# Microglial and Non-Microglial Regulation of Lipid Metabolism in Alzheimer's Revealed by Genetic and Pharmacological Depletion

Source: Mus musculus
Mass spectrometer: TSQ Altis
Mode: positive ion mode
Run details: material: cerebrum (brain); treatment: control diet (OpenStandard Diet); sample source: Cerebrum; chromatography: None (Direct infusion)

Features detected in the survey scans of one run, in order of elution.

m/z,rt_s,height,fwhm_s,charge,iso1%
947.5,45,3.7e5,18,-,-
689.6,45,2.6e5,25,-,-
990.8,45,1.8e5,3,-,-
959.4,46,2.3e5,30,-,-
937.8,46,2.3e5,10,-,-
664.2,46,1.0e5,5,-,-
943.1,47,2.4e5,22,-,-
945.2,47,2.1e5,18,-,-
616.9,47,1.2e5,4,-,-
926.0,47,2.3e5,30,-,-
997.9,47,2.2e5,12,-,-
965.0,47,2.2e5,17,-,-
953.0,47,1.8e5,10,-,-
618.1,47,1.5e5,28,-,-
647.1,47,1.5e5,12,-,-
876.4,48,3.1e5,16,-,-
720.2,48,2.8e5,39,-,-
881.4,48,2.3e5,11,-,-
918.2,48,2.1e5,8,-,-
925.2,48,2.1e5,23,-,-
622.6,48,1.9e5,17,-,-
957.2,48,1.9e5,6,-,-
969.9,48,1.8e5,6,-,-
621.0,48,1.6e5,5,-,-
684.5,49,2.9e5,11,-,-
909.4,49,2.4e5,36,-,-
889.2,49,2.3e5,14,-,-
945.6,49,2.3e5,10,-,-
947.0,49,2.1e5,16,-,-
605.8,49,2.0e5,10,-,-
651.9,49,1.8e5,4,-,-
662.9,49,1.8e5,23,-,-
665.4,49,1.6e5,10,-,-
963.2,50,2.5e5,17,-,-
607.5,50,1.5e5,18,-,-
662.1,50,1.4e5,4,-,-
611.6,50,1.4e5,26,-,-
891.7,51,2.9e5,55,-,-
941.3,51,2.6e5,25,-,-
920.9,51,2.3e5,47,-,-
908.8,51,2.2e5,16,-,-
939.1,51,2.2e5,16,-,-
992.3,51,2.1e5,21,-,-
943.6,51,2.3e5,4,-,-
994.7,51,1.9e5,12,-,-
985.9,51,1.8e5,20,-,-
635.0,51,1.7e5,10,-,-
746.3,52,1.3e6,12,-,-
750.8,52,7.4e5,6,-,-
949.6,52,3.4e5,10,-,-
873.5,52,2.7e5,48,-,-
875.2,52,2.2e5,29,-,-
927.0,52,1.9e5,10,-,-
988.3,52,1.7e5,4,-,-
638.5,52,1.6e5,14,-,-
894.5,53,4.3e5,7,-,-
966.3,53,3.7e5,10,1,76
654.5,53,3.1e5,66,-,-
827.2,53,2.7e5,10,-,-
902.9,53,2.5e5,14,-,-
875.9,53,2.2e5,7,-,-
609.1,53,2.2e5,18,-,-
924.0,53,2.1e5,6,-,-
727.9,54,3.5e5,14,-,-
958.2,54,2.2e5,20,-,-
677.5,54,2.1e5,8,-,-
960.8,54,1.7e5,4,-,-
636.7,54,1.5e5,8,-,-
869.5,55,3.4e5,28,-,-
879.0,55,2.8e5,8,-,-
876.0,55,2.8e5,14,-,-
911.2,55,2.6e5,23,-,-
601.7,55,2.4e5,14,-,-
990.0,55,2.3e5,9,-,-
645.7,55,2.2e5,15,-,-
977.4,55,2.0e5,17,-,-
615.2,55,1.9e5,6,-,-
625.2,55,1.9e5,4,1,53
658.5,55,1.9e5,32,-,-
691.1,55,3.9e5,10,-,-
929.5,55,2.9e5,34,1,77
982.8,55,2.4e5,48,-,-
951.1,55,2.3e5,23,-,-
659.6,55,1.9e5,15,-,-
641.3,55,1.8e5,48,-,-
871.5,56,4.0e5,51,-,-
687.7,56,3.2e5,14,-,-
874.4,56,2.7e5,26,-,-
972.8,56,2.6e5,13,-,-
986.2,56,2.2e5,23,-,-
966.9,56,2.1e5,25,-,-
642.8,56,1.8e5,9,-,-
620.7,56,1.5e5,8,-,-
686.1,56,1.4e5,6,-,-
970.0,57,3.3e5,14,-,-
968.3,57,2.6e5,16,-,-
968.7,57,2.5e5,30,-,-
921.4,57,2.3e5,12,-,-
704.9,57,2.2e5,8,-,-
662.9,58,2.5e5,11,-,-
908.3,58,2.5e5,25,-,-
936.2,58,2.3e5,12,-,-
901.1,58,1.6e5,7,-,-
607.1,58,1.2e5,14,-,-
904.2,59,2.6e5,18,-,-
882.3,59,3.2e5,4,-,-
872.9,59,3.0e5,12,-,-
919.4,59,2.7e5,29,-,-
989.3,59,2.7e5,40,-,-
969.1,59,2.7e5,32,-,-
958.9,59,2.3e5,27,-,-
979.5,59,2.3e5,27,-,-
996.2,59,2.2e5,63,-,-
657.0,59,2.1e5,23,-,-
660.1,59,1.9e5,18,-,-
931.8,60,2.8e5,13,-,-
970.7,60,2.8e5,11,1,82
690.6,60,2.8e5,35,-,-
721.7,60,2.5e5,9,-,-
986.7,60,2.2e5,23,-,-
916.9,60,2.1e5,16,-,-
998.7,60,2.0e5,20,-,-
634.8,60,1.8e5,19,-,-
826.2,61,4.0e5,6,-,-
884.5,61,3.7e5,30,-,-
868.2,61,3.3e5,6,-,-
928.6,61,2.8e5,6,1,93
629.1,61,2.6e5,7,-,-
944.4,61,2.5e5,26,-,-
927.5,61,2.4e5,39,-,-
917.3,61,2.3e5,26,-,-
975.1,61,2.3e5,14,-,-
822.4,62,9.4e5,3,-,-
824.2,62,5.7e5,14,-,-
904.6,62,3.8e5,26,-,-
948.9,62,3.6e5,19,-,-
889.6,62,2.9e5,19,-,-
939.6,62,2.6e5,26,-,-
935.0,62,2.4e5,7,-,-
961.2,62,2.3e5,13,-,-
925.6,62,2.3e5,22,-,-
921.0,62,2.3e5,6,-,-
992.0,62,1.9e5,12,-,-
648.8,62,1.8e5,9,-,-
885.7,63,3.6e5,14,-,-
936.5,63,2.8e5,22,-,-
980.7,63,2.6e5,26,-,-
946.0,63,2.6e5,10,-,-
875.6,63,2.3e5,4,-,-
893.7,63,2.3e5,31,-,-
891.0,63,2.3e5,9,-,-
911.9,63,2.2e5,9,-,-
643.4,63,1.6e5,30,-,-
718.5,63,3.6e5,38,-,-
601.1,63,3.2e5,7,-,-
954.6,63,2.5e5,8,1,92
686.5,63,2.3e5,22,-,-
911.5,63,2.3e5,13,-,-
995.2,63,2.3e5,22,-,-
982.5,63,2.3e5,10,-,-
881.3,63,2.2e5,10,-,-
931.4,63,2.1e5,26,-,-
617.0,63,1.5e5,14,-,-
606.7,63,1.3e5,14,-,-
882.7,64,3.2e5,19,-,-
903.5,64,2.7e5,22,-,-
880.8,64,2.7e5,26,-,-
916.2,64,2.5e5,8,-,-
988.3,64,2.2e5,17,-,-
647.2,64,2.1e5,8,-,-
959.9,64,1.9e5,13,-,-
649.5,64,1.9e5,35,-,-
987.2,64,1.9e5,3,-,-
924.4,65,2.5e5,11,-,-
913.0,65,2.5e5,10,-,-
962.3,65,2.4e5,38,-,-
996.8,65,2.4e5,36,-,-
956.2,65,2.2e5,16,-,-
926.8,65,2.2e5,8,-,-
634.4,65,1.8e5,11,-,-
666.2,65,1.6e5,5,-,-
664.1,65,1.6e5,20,-,-
605.8,65,1.4e5,8,-,-
716.6,66,3.2e5,14,-,-
920.5,66,3.0e5,17,-,-
998.9,66,2.6e5,26,-,-
887.7,66,2.4e5,26,-,-
929.0,66,2.4e5,11,-,-
879.9,66,2.3e5,8,-,-
619.0,66,1.9e5,3,-,-
658.8,66,1.6e5,6,-,-
650.5,66,1.4e5,9,-,-
691.4,67,3.8e5,30,-,-
719.3,67,3.2e5,10,-,-
865.5,67,3.1e5,27,-,-
906.8,67,2.8e5,34,-,-
972.5,67,2.5e5,40,-,-
942.0,67,2.5e5,11,-,-
989.6,67,2.3e5,15,-,-
978.4,67,2.1e5,5,-,-
